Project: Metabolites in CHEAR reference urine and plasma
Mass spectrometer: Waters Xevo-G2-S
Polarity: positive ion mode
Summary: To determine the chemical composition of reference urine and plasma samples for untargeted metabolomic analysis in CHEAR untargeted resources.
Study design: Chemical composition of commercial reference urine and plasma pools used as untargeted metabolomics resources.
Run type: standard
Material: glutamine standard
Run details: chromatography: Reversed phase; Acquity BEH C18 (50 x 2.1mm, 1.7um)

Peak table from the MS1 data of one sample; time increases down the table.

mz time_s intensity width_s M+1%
1113.511 282 5.1e2 15 -
90.522 282 4.6e2 7 -
311.997 282 4.4e2 5 -
251.054 282 3.6e2 15 -
174.944 282 3.4e2 8 -
349.184 282 3.1e2 12 -
296.045 283 9.2e2 10 31
331.205 283 8.9e2 7 -
266.932 283 4.8e2 19 -
390.056 283 3.7e2 6 -
205.963 283 3.5e2 6 -
332.011 283 2.5e2 10 -
287.886 283 2.3e2 11 -
157.091 284 1.5e3 12 -
122.547 284 1.0e3 17 -
1112.480 284 1.0e3 13 -
556.159 284 7.7e2 4 -
579.281 284 7.2e2 20 -
236.924 284 4.6e2 10 -
199.180 284 4.3e2 26 -
392.819 284 4.3e2 12 -
575.249 284 4.2e2 21 -
158.936 284 3.6e2 12 -
113.964 284 3.1e2 16 -
172.969 284 2.7e2 11 -
350.988 285 1.4e3 6 -
1133.507 285 7.6e2 9 -
126.989 285 4.0e2 12 -
115.054 285 2.9e2 15 -
111.524 285 2.9e2 9 -
141.946 285 2.3e2 11 -
159.952 285 2.0e2 8 -
273.033 286 9.3e2 7 -
255.007 286 8.8e2 13 -
141.993 286 4.3e2 14 -
399.024 286 3.0e2 14 -
413.087 286 2.0e2 7 -
585.055 286 1.9e2 6 -
90.526 287 9.3e2 25 -
176.968 287 7.5e2 8 -
156.082 287 4.3e2 13 -
351.003 287 4.2e2 13 -
140.066 287 3.9e2 17 -
337.106 287 3.9e2 7 -
225.923 287 3.8e2 11 -
556.139 287 3.8e2 7 -
238.059 287 3.4e2 21 -
118.081 288 7.0e2 7 -
279.075 288 5.7e2 9 -
284.898 288 3.1e2 8 -
579.262 289 1.5e3 6 -
1113.596 289 6.0e2 9 -
391.072 289 4.7e2 12 -
397.186 289 4.3e2 8 -
575.260 289 4.0e2 6 -
297.612 289 3.6e2 7 -
186.025 289 2.7e2 8 -
297.037 289 2.4e2 7 -
286.888 290 6.6e2 11 -
154.991 290 4.8e2 36 -
301.078 290 4.0e2 7 -
251.062 290 3.6e2 18 -
351.987 290 3.5e2 9 -
271.056 290 2.2e2 10 -
261.129 291 3.5e2 19 -
286.035 291 3.3e2 15 -
157.081 292 6.5e2 8 -
288.916 292 6.4e2 12 -
99.512 292 5.9e2 16 -
156.968 292 5.7e2 14 -
143.985 292 5.3e2 7 -
148.978 292 4.3e2 13 -
257.008 292 3.6e2 6 -
229.143 292 2.5e2 11 -
1135.494 292 2.2e2 8 -
130.968 293 7.9e2 23 -
312.003 293 6.9e2 9 -
144.996 293 6.1e2 8 -
176.970 293 5.0e2 6 -
392.808 293 3.1e2 7 -
594.230 293 3.0e2 11 -
171.154 294 4.2e2 9 -
128.064 294 2.6e2 12 -
99.502 294 2.0e2 7 -
278.112 295 9.4e2 8 -
186.983 295 6.7e2 19 -
556.121 295 4.2e2 12 -
126.991 295 3.5e2 19 -
332.036 295 3.0e2 11 -
1133.522 296 7.4e2 11 -
558.248 296 7.1e2 7 -
137.962 296 6.5e2 8 -
195.531 296 5.3e2 8 -
372.056 296 4.4e2 9 -
140.987 296 3.6e2 14 -
172.985 296 1.9e2 10 -
254.067 297 1.4e3 12 -
288.922 297 9.6e2 28 -
205.965 297 7.3e2 7 -
237.026 297 6.7e2 7 -
135.992 297 5.7e2 15 -
1114.552 297 4.7e2 27 -
501.090 297 4.4e2 17 -
287.882 297 4.2e2 13 -
154.987 297 3.6e2 13 -
316.910 297 2.2e2 7 -
278.107 299 1.5e3 11 -
184.977 299 8.4e2 8 -
528.157 299 6.2e2 7 -
159.959 299 5.9e2 11 -
1113.612 299 5.5e2 11 -
282.910 299 4.4e2 12 -
217.105 299 4.1e2 7 -
176.979 299 3.2e2 19 -
397.192 299 3.1e2 10 -
271.913 299 2.0e2 7 -
141.983 300 1.4e3 25 -
138.990 300 9.3e2 19 -
555.208 300 7.3e2 3 -
236.070 300 5.6e2 14 -
293.857 300 5.3e2 18 -
288.903 300 5.1e2 10 -
301.076 300 4.6e2 16 -
90.532 300 4.1e2 8 -
273.023 300 4.1e2 9 -
556.352 300 4.0e2 15 -
84.961 300 3.3e2 7 -
290.020 301 1.4e3 30 -
578.278 301 1.1e3 11 -
174.962 301 7.1e2 8 -
158.005 301 6.2e2 25 -
154.068 301 6.0e2 18 -
97.992 301 5.6e2 24 -
390.035 301 5.5e2 8 -
274.026 301 5.2e2 5 -
559.279 301 5.2e2 7 -
177.969 301 5.2e2 8 -
275.059 301 4.5e2 5 -
556.136 301 4.3e2 7 -
1112.462 301 4.2e2 10 -
284.915 301 3.6e2 6 -
182.958 301 3.4e2 13 -
113.960 301 2.9e2 13 -
111.526 301 2.4e2 21 -
501.107 302 7.7e2 18 -
273.036 302 6.9e2 12 -
205.961 302 5.3e2 8 -
159.974 302 5.1e2 17 -
156.078 302 5.1e2 19 -
125.969 302 4.8e2 19 -
148.982 302 4.7e2 10 -
140.069 302 4.3e2 17 -
238.049 302 4.1e2 7 -
297.033 302 3.5e2 5 -
184.960 302 2.9e2 8 -
295.856 302 2.8e2 11 -
174.957 303 1.1e3 41 -
1113.578 303 9.1e2 19 -
184.993 303 8.9e2 5 -
225.914 303 8.9e2 8 -
176.973 303 7.9e2 15 -
112.022 303 7.0e2 29 -
255.017 303 6.6e2 6 -
125.964 303 6.0e2 11 -
217.109 303 4.8e2 14 -
114.976 303 4.3e2 17 -
1133.485 303 4.0e2 9 -
266.950 303 3.7e2 10 -
294.863 303 3.5e2 12 -
111.037 303 3.2e2 7 -
194.017 303 2.6e2 8 -
306.889 304 4.9e2 19 -
390.080 304 4.4e2 16 -
137.958 304 3.5e2 10 -
254.977 304 3.3e2 6 -
252.011 304 2.9e2 14 -
557.194 305 7.4e2 16 -
350.994 305 7.1e2 8 -
1111.461 305 6.6e2 14 -
171.147 305 5.1e2 26 -
297.616 305 4.8e2 23 -
143.982 305 4.8e2 9 -
1134.545 305 4.5e2 7 -
304.896 305 4.0e2 9 -
258.887 306 8.6e2 19 -
145.000 306 5.0e2 17 -
168.014 306 4.7e2 22 -
296.010 306 4.5e2 7 -
391.078 306 3.3e2 8 -
1134.494 306 2.9e2 14 -
264.938 306 2.6e2 7 -
425.972 306 2.3e2 8 -
601.028 306 2.1e2 7 -
176.955 307 8.0e2 14 -
556.148 307 6.0e2 7 -
135.994 307 5.3e2 9 -
157.077 307 4.4e2 27 -
297.038 307 3.6e2 4 -
104.109 307 3.4e2 6 -
594.219 307 3.4e2 12 -
